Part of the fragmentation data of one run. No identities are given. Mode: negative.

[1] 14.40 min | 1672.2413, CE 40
peak_mz: 112.9850 282.2551 772.5830 795.6426 796.6391 798.5986 799.6049 824.6095 825.6102 832.6024 844.0374 858.6172 859.6284 884.6394
Relative: 19 10 52 10 14 100 28 42 13 29 11 61 11 27

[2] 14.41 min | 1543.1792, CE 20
peak_mz: 305.2433 306.2409 728.5607 744.5463 744.5787 745.5485 753.5585 754.5681 755.5779 770.5600 797.5851 804.6271 1465.8301 1543.1777
Relative: 7 15 13 10 11 11 26 27 17 13 6 9 7 100

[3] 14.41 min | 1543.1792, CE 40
peak_mz: 249.0174 283.2621 702.5194 744.5479 745.5472 746.5656 753.5602 754.5710 755.5776 770.5645 771.5719 788.5462 789.5414 797.5846
Relative: 20 18 18 28 36 20 21 100 45 23 48 27 15 15

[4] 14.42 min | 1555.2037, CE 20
peak_mz: 180.2305 281.2368 309.0323 427.7568 766.5760 769.5566 770.5651 770.6284 771.5832 788.5352 833.6220 1464.8909 1497.1172 1555.2102
Relative: 7 11 7 9 12 7 19 7 9 6 8 8 5 100

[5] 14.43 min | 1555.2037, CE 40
peak_mz: 281.2498 283.2614 303.2288 307.2693 348.2898 741.5535 744.5577 766.5715 767.5719 770.5693 771.5706 796.5895 1468.8875 1555.2241
Relative: 49 20 20 39 19 45 66 45 51 100 19 29 18 28

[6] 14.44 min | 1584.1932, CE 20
peak_mz: 283.2676 570.0966 770.5669 771.5677 788.5487 789.5517 796.5883 797.6014 802.5515 812.5441 929.5679 941.3762 1565.9352 1584.1892
Relative: 6 10 28 5 7 6 37 6 9 23 5 9 6 100

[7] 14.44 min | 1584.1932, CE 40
peak_mz: 253.2216 279.2304 281.2484 283.2616 307.2611 324.9833 582.0034 759.5700 770.5682 771.5767 772.5844 796.5865 812.5386 1464.9016
Relative: 9 8 18 19 8 12 13 11 80 9 8 100 13 8

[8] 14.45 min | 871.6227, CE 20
peak_mz: 112.9847 176.1799 309.2039 507.4514 605.0085 627.0276 687.0312 727.9952 743.5997 782.9702 810.6273 811.6194 813.0646 871.6268
Relative: 100 11 17 11 8 13 10 11 9 10 16 39 10 20

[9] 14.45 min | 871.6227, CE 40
peak_mz: 112.9858 171.0660 244.0099 270.0005 290.9880 333.2816 336.2922 360.2957 363.0398 608.0356 707.0045 715.3880 730.5576 743.6016
Relative: 100 28 16 20 19 29 15 17 16 13 12 21 12 15

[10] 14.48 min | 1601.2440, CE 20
peak_mz: 742.5620 761.5150 788.5453 803.6315 804.6289 805.6258 813.5441 815.5634 829.6346 842.6335 855.6582 856.6669 940.2355 1601.2449
Relative: 23 20 46 42 29 19 21 22 23 25 32 27 20 100

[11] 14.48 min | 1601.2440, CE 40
peak_mz: 296.9782 701.5056 730.5749 743.6044 755.5554 769.6147 788.5454 789.5422 795.6351 803.6212 812.5408 814.5542 842.6208 855.6591
Relative: 25 24 23 100 23 59 87 22 67 24 42 37 36 23

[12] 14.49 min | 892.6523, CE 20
peak_mz: 311.2924 329.0004 446.3036 522.3929 629.0082 693.0059 751.9973 754.5637 773.0435 832.6290 833.6348 846.7647 875.0618 892.6497
Relative: 6 6 7 7 10 7 6 7 9 100 17 10 6 18

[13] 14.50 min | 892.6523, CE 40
peak_mz: 153.9973 208.0673 309.2806 310.2808 327.2322 337.3156 355.0378 370.0370 378.9913 386.3128 451.2818 464.3150 545.0116 805.9965
Relative: 16 15 100 13 15 17 17 16 17 14 14 15 15 14

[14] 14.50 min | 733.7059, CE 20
peak_mz: 112.9801 157.8025 226.9904 304.2386 374.0054 462.0200 527.3568 569.0573 592.9752 659.4395 675.6605 715.6954 716.6722 733.7029
Relative: 22 27 20 17 14 28 15 13 15 27 100 33 12 82

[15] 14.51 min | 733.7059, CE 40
peak_mz: 129.0146 184.0629 196.0161 288.2960 365.0099 398.0645 414.9810 515.0203 524.9714 554.0064 675.6638 676.6667 715.7015 733.6973
Relative: 14 20 12 14 14 22 14 19 12 12 100 19 62 30

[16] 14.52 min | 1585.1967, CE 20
peak_mz: 462.0846 585.0035 729.0000 744.5501 761.5075 786.5250 787.6049 788.5430 796.5833 797.5858 1034.2153 1525.1290 1583.4851 1585.2015
Relative: 12 10 11 11 9 12 7 35 22 38 9 7 6 100

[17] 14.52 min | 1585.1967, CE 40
peak_mz: 107.5236 192.9890 284.2607 305.0204 311.2987 333.2808 334.2843 724.3782 771.5699 787.5264 788.5408 796.5826 797.5879 840.5737
Relative: 23 18 13 18 18 22 22 18 16 16 38 60 100 20

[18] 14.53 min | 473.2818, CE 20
peak_mz: 123.0438 133.1041 177.9813 205.1589 232.9775 245.0523 250.0049 341.1490 355.9872 374.9687 375.7758 428.4173 457.2549 473.2823
Relative: 6 4 9 5 6 3 13 5 6 3 3 3 5 100

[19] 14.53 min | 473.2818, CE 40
peak_mz: 118.9896 119.0251 183.0207 185.0015 189.1309 205.1601 223.0210 264.9911 269.0025 277.9932 289.0092 290.9833 441.9738 457.2349
Relative: 38 33 35 84 52 71 36 31 51 39 100 41 29 46

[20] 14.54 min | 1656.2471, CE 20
peak_mz: 302.9937 608.2421 731.5653 772.5784 782.6005 808.6070 832.6094 842.6294 856.6635 858.6133 866.6246 868.6515 870.0732 1656.2444
Relative: 15 10 17 24 10 11 22 22 14 68 11 14 13 100

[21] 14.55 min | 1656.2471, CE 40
peak_mz: 439.6631 625.0100 772.5818 782.6091 791.6010 798.6024 808.6141 816.6198 824.6050 841.6257 842.6266 858.6284 936.6755 1214.7557
Relative: 31 26 82 70 17 100 66 17 21 23 32 44 19 36

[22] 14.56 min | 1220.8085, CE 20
peak_mz: 224.9980 511.2318 550.6119 573.0291 833.6021 970.7256 1173.7959 1173.9414 1174.8009 1175.0962 1175.8019 1175.9099 1176.6451 1201.1108
Relative: 4 1 1 2 1 1 4 2 100 1 5 1 1 2

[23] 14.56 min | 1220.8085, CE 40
peak_mz: 100.0410 172.0599 364.1211 416.9976 555.1594 647.6078 667.0129 970.7161 971.7245 1132.7600 1173.7905 1174.7974 1174.9053 1175.8033
Relative: 7 6 4 6 4 3 3 6 10 4 3 100 4 9

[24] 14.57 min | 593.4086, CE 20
peak_mz: 135.0053 144.9911 162.9824 163.9967 242.0190 282.9985 324.9889 341.0085 346.9926 353.0012 389.0046 427.9781 446.3093 517.4949
Relative: 85 70 98 82 89 90 74 100 89 80 67 100 96 67

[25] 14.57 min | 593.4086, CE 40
peak_mz: 123.0780 129.0801 241.0121 264.9992 280.9803 282.9961 364.9732 368.9962 380.0297 382.0156 384.9895 420.9863 520.3538 547.5119
Relative: 71 92 57 48 48 50 90 50 50 59 60 50 100 56

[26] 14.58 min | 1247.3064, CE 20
peak_mz: 149.0080 165.0408 210.1403 223.0293 224.0255 239.0594 297.0458 313.0781 789.0487 980.9285 1064.0032 1182.9236 1201.8147 1208.9972
Relative: 11 100 4 31 4 56 28 38 4 4 4 5 5 4

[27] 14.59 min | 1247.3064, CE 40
peak_mz: 149.0082 165.0416 200.0581 223.0295 224.0264 239.0558 297.0470 313.0789 643.0382 907.8326 983.0191 998.7341 1026.0741 1103.0748
Relative: 21 72 7 100 6 14 15 5 5 6 5 5 5 5

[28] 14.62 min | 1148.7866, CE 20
peak_mz: 346.9979 433.8711 469.8456 567.0450 728.5502 728.5835 761.0524 784.5688 787.7485 903.9775 953.7145 1085.0878 1128.9829 1148.7766
Relative: 54 100 65 84 69 71 69 56 73 48 50 45 42 83

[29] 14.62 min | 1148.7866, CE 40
peak_mz: 254.9842 344.9925 433.0078 436.9862 471.0140 516.9791 785.0714 830.6044 837.8206 924.0565 1022.0123 1022.1443 1091.0613 1140.5057
Relative: 100 81 64 61 46 51 51 37 54 61 66 42 38 54

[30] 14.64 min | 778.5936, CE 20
peak_mz: 255.2332 269.2489 303.2275 329.2462 331.2389 333.2799 337.9966 359.2947 384.9783 448.3195 480.3487 601.0237 718.5760 760.7264
Relative: 37 8 12 9 18 15 9 9 12 15 15 15 100 17

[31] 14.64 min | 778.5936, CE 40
peak_mz: 152.9955 182.9863 212.9913 241.2140 255.2320 303.2396 313.2481 331.2622 390.9855 434.9634 440.2204 451.0135 480.3443 663.6163
Relative: 29 29 26 100 96 18 29 42 21 18 18 28 20 21

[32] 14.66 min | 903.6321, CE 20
peak_mz: 151.0768 153.0534 364.9841 389.0413 448.3211 521.4632 576.9752 657.0128 738.0191 779.0167 794.9923 869.7894 885.7816 903.6339
Relative: 12 5 10 9 6 9 6 6 7 8 6 13 10 100

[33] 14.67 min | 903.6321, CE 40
peak_mz: 111.0422 139.0085 174.9482 335.2929 337.3144 342.9766 403.2596 414.9609 567.3248 600.9647 841.8262 859.8143 861.7431 903.6376
Relative: 53 45 30 46 44 26 73 27 33 36 48 51 33 100

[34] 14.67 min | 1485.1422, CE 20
peak_mz: 266.8274 306.0758 728.5627 729.5643 730.5659 752.5483 754.5742 755.0417 755.5791 755.8807 780.6083 831.0865 1467.0477 1485.1393
Relative: 18 10 36 60 9 14 100 8 83 7 8 10 9 39

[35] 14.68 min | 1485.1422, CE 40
peak_mz: 281.2461 309.2792 310.2874 395.2376 645.0717 728.5591 729.5580 732.5593 754.5769 755.5778 771.5623 806.5881 1177.1168 1467.8856
Relative: 25 49 14 13 8 100 63 7 63 51 7 7 7 9

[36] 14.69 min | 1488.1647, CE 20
peak_mz: 188.0139 281.2489 335.2938 487.0151 728.5218 728.5607 729.5626 731.5723 754.5764 755.5797 756.5862 1438.5519 1466.9022 1488.1616
Relative: 36 31 31 26 39 86 26 57 41 53 53 33 26 100

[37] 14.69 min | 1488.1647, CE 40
peak_mz: 702.5361 728.5580 730.5734 732.5820 754.5730 755.5779 756.5898 757.5852 937.6898 1203.3357 1207.9901 1466.9113 1467.9247 1468.8984
Relative: 11 100 20 22 48 15 25 23 14 9 10 11 10 10

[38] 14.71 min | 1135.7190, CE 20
peak_mz: 215.0556 274.9874 312.9908 361.0098 377.0033 435.2520 671.4561 744.6036 913.0231 972.0524 994.5164 1089.9878 1095.0176 1135.7174
Relative: 6 7 7 9 6 10 8 7 8 8 13 8 6 100

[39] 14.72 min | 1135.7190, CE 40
peak_mz: 113.0533 152.9952 253.2178 285.1875 389.2068 407.2189 435.2484 458.9802 627.0878 643.4365 671.4603 675.0747 744.5884 1135.7119
Relative: 16 70 21 19 15 100 14 14 17 15 40 21 21 77

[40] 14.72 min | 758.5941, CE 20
peak_mz: 253.2200 281.2498 295.2652 297.2777 309.2813 310.2835 311.2862 336.2995 337.3009 439.2997 446.2999 465.3116 633.0222 758.5948
Relative: 12 12 25 8 32 45 21 16 12 10 7 9 8 100

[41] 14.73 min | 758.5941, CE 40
peak_mz: 101.0192 267.2311 281.2491 283.2654 295.2639 297.2869 309.2783 310.2813 311.2831 336.2995 337.2893 421.2969 440.3006 448.3070
Relative: 34 23 88 36 28 18 87 100 42 34 21 19 20 24

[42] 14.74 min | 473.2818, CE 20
peak_mz: 154.1279 185.0986 205.1595 233.0051 272.9911 282.9950 309.0232 328.9823 348.9916 356.9716 395.9762 433.6797 469.8371 473.2830
Relative: 2 5 5 10 9 9 3 10 2 7 7 2 2 100

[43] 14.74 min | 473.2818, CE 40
peak_mz: 154.9926 195.0053 205.1596 221.0004 267.1102 293.0125 303.8423 360.0719 406.9418 441.2163 457.2490 465.2524 467.9868 473.2780
Relative: 15 16 33 18 17 29 20 22 23 34 51 26 21 100

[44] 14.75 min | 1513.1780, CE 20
peak_mz: 529.5067 729.5577 731.5765 754.5787 755.5777 756.5875 757.5898 780.5893 781.5917 782.6021 783.6004 1380.5520 1467.8887 1513.1829
Relative: 30 35 29 37 69 37 73 100 48 24 29 23 29 89

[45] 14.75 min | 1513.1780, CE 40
peak_mz: 273.6708 281.2431 336.2904 488.9909 669.4684 731.5903 754.5342 754.5770 755.5766 756.5826 757.5953 780.5890 781.5994 782.6119
Relative: 24 25 35 34 32 33 27 99 100 49 30 79 76 27

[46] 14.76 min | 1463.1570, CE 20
peak_mz: 122.9706 666.4955 728.5492 730.4962 730.5782 731.5811 732.5768 733.5829 757.5847 816.5931 842.6400 1400.1924 1436.3687 1445.0796
Relative: 20 9 17 8 100 77 8 9 17 12 10 8 19 9

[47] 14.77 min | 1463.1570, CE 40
peak_mz: 212.9788 245.0064 309.2776 504.0111 704.5590 728.5555 729.5618 730.5757 731.3669 731.5769 732.5771 786.5267 817.7981 1379.1068
Relative: 8 12 48 8 8 10 20 85 9 100 16 17 10 8

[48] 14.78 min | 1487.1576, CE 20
peak_mz: 728.5558 729.5582 730.5787 731.5748 735.7799 754.5734 755.5819 756.5895 757.5894 781.5831 866.6147 895.0642 1428.9073 1487.1548
Relative: 45 27 54 42 23 100 87 38 14 17 11 13 12 32

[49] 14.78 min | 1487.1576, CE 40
peak_mz: 112.9867 197.0228 269.0064 309.2772 574.1207 664.4805 728.5515 729.5565 730.5744 731.5806 754.5766 755.5841 756.5817 1467.9182
Relative: 23 27 24 41 22 22 38 62 33 34 100 80 37 21

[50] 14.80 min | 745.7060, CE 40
peak_mz: 231.2093 281.2447 282.2475 283.2604 284.2675 309.2811 347.6597 458.0084 463.9735 562.9865 683.6936 701.7147 727.6956 745.7094
Relative: 11 41 15 16 20 10 15 10 11 11 12 20 17 100

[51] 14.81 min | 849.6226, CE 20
peak_mz: 140.0118 260.2451 303.2350 312.0352 365.3440 490.9978 545.3750 597.0414 727.0124 781.5975 789.6395 799.5984 830.0731 849.6204
Relative: 18 16 19 19 88 20 23 29 21 41 56 17 27 100

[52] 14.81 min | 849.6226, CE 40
peak_mz: 168.0453 232.2169 260.2483 290.9936 296.2652 303.2312 304.2374 340.3276 362.3141 365.3365 366.3412 789.6570 815.7742 831.8158
Relative: 44 17 20 24 16 100 65 24 31 57 44 22 18 18

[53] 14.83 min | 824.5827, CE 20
peak_mz: 255.9952 309.2771 330.9829 335.2901 343.9872 534.0092 582.0450 633.6263 660.0265 700.0877 725.0322 756.5888 757.5961 824.5940
Relative: 10 14 9 8 8 6 4 5 5 5 5 100 6 12

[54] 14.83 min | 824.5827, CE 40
peak_mz: 177.0933 216.9879 254.9869 281.2435 295.9360 303.2256 309.2786 335.2972 392.0092 421.0105 438.2993 443.9803 464.3137 478.0350
Relative: 12 14 24 17 13 10 100 74 9 9 14 11 13 10

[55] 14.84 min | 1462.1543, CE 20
peak_mz: 542.6747 610.2338 661.9956 729.5620 730.5735 731.5811 756.5925 773.0128 773.5930 798.5786 817.7273 1063.1263 1378.0602 1462.1582
Relative: 5 5 10 16 100 16 13 5 6 5 5 5 9 7

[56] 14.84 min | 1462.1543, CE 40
peak_mz: 166.0252 199.9975 279.6884 309.2772 310.2741 377.9892 730.5743 731.5775 756.5854 786.4676 950.3976 1009.0602 1237.0258 1242.9850
Relative: 15 19 8 12 11 8 100 10 19 21 18 10 8 11

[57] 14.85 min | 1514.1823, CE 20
peak_mz: 478.9982 524.9896 730.5719 732.5828 754.5720 756.5875 757.5914 758.5911 780.5978 782.6046 1039.4578 1136.7843 1284.1760 1514.1853
Relative: 16 15 16 15 12 100 20 14 11 38 15 20 12 38

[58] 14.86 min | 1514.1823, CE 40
peak_mz: 167.5547 189.1393 217.5387 283.2643 307.2639 334.2823 440.0182 730.5717 732.5724 754.5765 756.5925 781.5919 782.6036 1249.9653
Relative: 12 16 10 14 18 15 14 42 17 12 100 18 31 14

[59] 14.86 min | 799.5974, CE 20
peak_mz: 253.2161 281.2523 282.2506 283.2605 310.2816 335.2946 336.2989 337.3094 338.3163 403.0154 463.2968 653.9811 731.5690 799.6053
Relative: 12 21 13 9 12 20 9 15 35 7 10 7 25 100

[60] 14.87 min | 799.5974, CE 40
peak_mz: 253.2156 254.2242 254.9825 281.2474 282.2506 283.2606 288.2944 309.2839 310.2801 335.2930 337.3130 338.3132 366.3445 373.0117
Relative: 19 19 17 100 71 17 14 46 18 30 62 40 12 12

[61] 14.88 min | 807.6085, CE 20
peak_mz: 182.9859 199.0584 255.2285 282.2495 353.6971 360.3000 361.3087 362.3150 523.0370 747.5716 747.6187 757.6200 789.7342 807.6108
Relative: 19 17 15 14 19 20 29 25 15 39 11 23 18 100

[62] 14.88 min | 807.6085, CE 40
peak_mz: 165.0185 244.0096 255.2280 267.2703 283.2650 330.9884 359.2968 361.3138 373.0687 493.0020 542.9783 644.0507 748.6177 754.0691
Relative: 25 18 25 23 27 18 18 100 24 19 23 17 26 18

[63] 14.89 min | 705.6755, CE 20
peak_mz: 125.0620 127.0396 155.0366 238.9888 358.0161 421.0100 457.0262 471.3330 501.9956 510.9973 661.6094 687.6594 688.6624 705.6757
Relative: 10 10 10 5 6 5 10 7 9 5 8 5 8 100

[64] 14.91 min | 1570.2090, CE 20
peak_mz: 109.0675 333.2785 695.0369 742.5540 772.5828 788.5467 789.7333 798.5568 798.5984 799.6092 808.6274 1246.0251 1510.1881 1570.2053
Relative: 16 9 12 14 14 34 19 11 27 11 13 15 12 100

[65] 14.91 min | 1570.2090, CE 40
peak_mz: 168.0434 335.2941 587.2158 756.5861 772.5859 773.5866 780.5722 782.6093 788.5468 798.6024 809.6269 810.4941 826.5715 1570.2145
Relative: 25 17 25 33 38 31 20 35 31 100 16 21 19 21

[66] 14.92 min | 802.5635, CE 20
peak_mz: 152.9958 275.0102 284.9745 301.1307 437.2723 492.3308 502.0341 506.3285 637.9713 701.5073 715.5255 742.5469 743.6071 802.5656
Relative: 40 24 24 33 37 27 27 39 35 63 74 30 100 82

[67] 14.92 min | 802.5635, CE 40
peak_mz: 152.9944 253.2172 267.2362 281.2488 283.2647 297.2778 338.9889 445.0736 467.0078 510.9909 548.5128 578.7197 743.5955 758.7166
Relative: 42 32 32 100 65 24 31 22 20 30 21 20 25 33

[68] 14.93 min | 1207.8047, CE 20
peak_mz: 429.2749 474.8411 487.9498 523.0021 550.9958 555.0248 666.1904 1061.1021 1144.0852 1161.7986 1162.7955 1163.2417 1190.0323 1190.0725
Relative: 4 4 3 5 5 4 3 5 3 100 7 3 3 4

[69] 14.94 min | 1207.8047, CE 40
peak_mz: 112.9871 254.0207 373.0049 413.7554 427.6709 534.9813 634.6068 772.5826 796.6646 840.0102 878.9765 958.7255 1161.7970 1162.8005
Relative: 11 7 7 9 7 7 11 9 7 9 8 22 100 19

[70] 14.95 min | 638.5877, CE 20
peak_mz: 118.9906 150.9979 217.0044 248.9809 291.0404 321.9961 336.3249 370.0420 388.9853 490.9793 514.9850 516.0113 520.3690 592.5770
Relative: 47 36 34 40 38 44 34 51 49 40 38 43 38 100

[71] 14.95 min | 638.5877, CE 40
peak_mz: 127.0360 178.9945 199.1312 303.0453 305.0381 311.2986 320.9904 325.3205 326.9863 362.9763 402.0533 455.0127 458.9843 475.4771
Relative: 54 76 43 45 67 54 42 100 53 44 70 52 36 72

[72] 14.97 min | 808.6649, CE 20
peak_mz: 122.9853 224.9768 245.0022 286.9819 333.2752 353.0150 359.2947 361.3079 374.9876 524.9913 544.9734 616.9510 790.7377 790.7800
Relative: 85 65 56 60 100 57 53 54 51 47 89 57 60 59

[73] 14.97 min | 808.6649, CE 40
peak_mz: 112.0520 170.0510 267.0077 281.2478 283.2642 309.2761 359.2996 361.3137 363.3248 379.0124 422.9740 425.9865 633.6237 773.7281
Relative: 40 61 55 35 45 100 52 89 64 44 48 46 32 37

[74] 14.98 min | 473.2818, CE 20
peak_mz: 112.9823 155.0745 169.0897 182.9861 188.9989 208.9863 266.9828 267.2259 311.9891 328.9810 341.1992 372.9449 406.0077 473.2833
Relative: 6 6 6 7 8 12 17 7 14 9 6 9 7 100

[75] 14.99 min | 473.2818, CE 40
peak_mz: 160.9836 166.9940 205.1591 241.9956 255.9950 268.9860 269.0178 290.9861 317.9931 413.0183 441.2176 457.2502 458.2590 473.2834
Relative: 9 10 21 8 14 9 17 8 19 9 17 42 18 100

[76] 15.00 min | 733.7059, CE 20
peak_mz: 165.0170 281.2492 300.0121 377.2052 464.9745 538.9866 590.0296 609.0155 634.0396 647.6346 675.6655 687.7023 716.6971 733.7066
Relative: 18 13 15 14 11 12 12 18 15 11 22 16 13 100

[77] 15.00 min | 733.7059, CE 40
peak_mz: 130.9893 199.0972 309.2769 312.3365 399.9698 404.9996 437.9990 475.9688 591.5615 605.6219 633.0012 687.7072 689.6492 733.7115
Relative: 34 22 17 28 18 18 16 19 20 19 19 79 24 100

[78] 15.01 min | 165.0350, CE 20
peak_mz: 108.9731 119.1254 135.8395 140.0496 144.8663 163.0856
Relative: 92 53 41 96 100 39

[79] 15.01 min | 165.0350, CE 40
peak_mz: 103.5192 113.8201 121.3364 129.6545 131.2548 146.9282 159.5310
Relative: 100 45 64 82 63 91 47

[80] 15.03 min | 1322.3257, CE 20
peak_mz: 149.0093 165.0410 166.0420 223.0282 224.0286 225.0222 239.0592 240.0565 297.0458 313.0768 441.1098 969.0193 1262.0155 1303.1323
Relative: 10 100 8 32 12 5 63 10 22 30 6 8 5 5

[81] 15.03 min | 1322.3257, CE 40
peak_mz: 149.0079 165.0408 166.0382 167.0379 182.9813 223.0282 224.0296 239.0365 239.0605 240.0606 313.0778 997.0492 1014.0888 1199.0892
Relative: 35 100 9 7 6 88 36 7 20 11 4 4 5 4

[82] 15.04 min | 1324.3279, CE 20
peak_mz: 165.0406 166.0434 167.0440 225.0234 239.0611 240.0599 241.0556 278.7794 297.0441 299.0501 313.0754 314.0818 315.0764 844.5779
Relative: 100 13 8 12 34 9 17 9 17 7 19 10 8 10

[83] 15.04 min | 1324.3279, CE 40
peak_mz: 149.0084 165.0399 166.0411 167.0369 223.0258 224.0284 225.0263 239.0622 240.0578 299.0440 490.9916 494.9972 1152.7999 1250.5319
Relative: 20 100 14 20 70 12 11 11 17 16 16 13 16 10

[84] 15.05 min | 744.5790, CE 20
peak_mz: 113.0583 210.9972 281.2470 283.2632 295.2641 309.2788 310.2813 323.2916 324.2952 334.0420 614.9679 621.0293 680.9561 744.5848
Relative: 10 10 19 22 23 75 11 38 13 16 12 9 10 100

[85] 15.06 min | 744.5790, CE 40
peak_mz: 113.0583 128.9940 140.0106 198.0336 269.0049 281.2476 283.2570 295.2654 309.2797 323.2948 337.3106 424.2799 438.2981 487.2851
Relative: 20 19 25 21 19 51 37 19 66 100 42 19 21 17

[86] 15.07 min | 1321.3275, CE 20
peak_mz: 150.0093 165.0411 166.0439 223.0280 239.0591 240.0611 297.0440 298.0449 313.0768 369.2688 580.9554 639.5165 893.0325 998.0195
Relative: 6 100 13 34 94 8 23 6 21 9 6 6 5 7

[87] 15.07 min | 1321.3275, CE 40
peak_mz: 149.0092 150.0097 165.0414 223.0288 224.0278 239.0591 268.9784 297.0488 335.3011 627.0241 905.0666 1097.1202 1143.0076 1304.1039
Relative: 18 8 100 39 8 45 5 21 7 5 7 8 7 6

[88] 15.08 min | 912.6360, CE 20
peak_mz: 112.9846 157.0042 168.0392 304.2351 451.0146 481.7132 499.3172 507.3247 570.3893 639.9687 643.0620 852.6458 853.6529 872.0485
Relative: 100 10 6 8 8 7 9 8 9 8 7 80 18 7

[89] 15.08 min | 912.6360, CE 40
peak_mz: 112.9856 253.0122 253.2158 281.2484 282.2522 363.3268 364.3264 476.9711 504.9858 506.3218 565.0038 610.0208 638.9873 715.6878
Relative: 100 13 14 53 10 73 19 9 9 9 10 14 14 9

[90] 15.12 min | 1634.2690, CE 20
peak_mz: 282.9967 758.6046 792.6157 798.6567 800.6216 817.5825 818.6285 857.6717 858.6828 859.6867 860.6397 860.6833 1574.2771 1634.2839
Relative: 9 11 10 21 21 12 58 12 15 28 40 16 9 100

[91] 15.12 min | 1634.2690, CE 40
peak_mz: 644.5530 732.5889 758.6057 759.6131 792.6141 797.6544 798.6575 799.6590 800.6172 818.6299 826.6274 858.6732 859.6794 860.6346
Relative: 12 29 84 13 12 40 61 33 100 28 28 28 29 33

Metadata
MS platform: Agilent 6560 Ion Mobility
Run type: pooled QC
Method: negative mode, DDA, reversed phase lipidomics
Sample: chromatography: Reversed phase; Thermo Hypersil GOLD aQ (100 x 2.1mm,1.9um); material: Kidney
Data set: Hypertonic stress promotes intracellular lipid accumulation via glutamine anaplerosis
Accession: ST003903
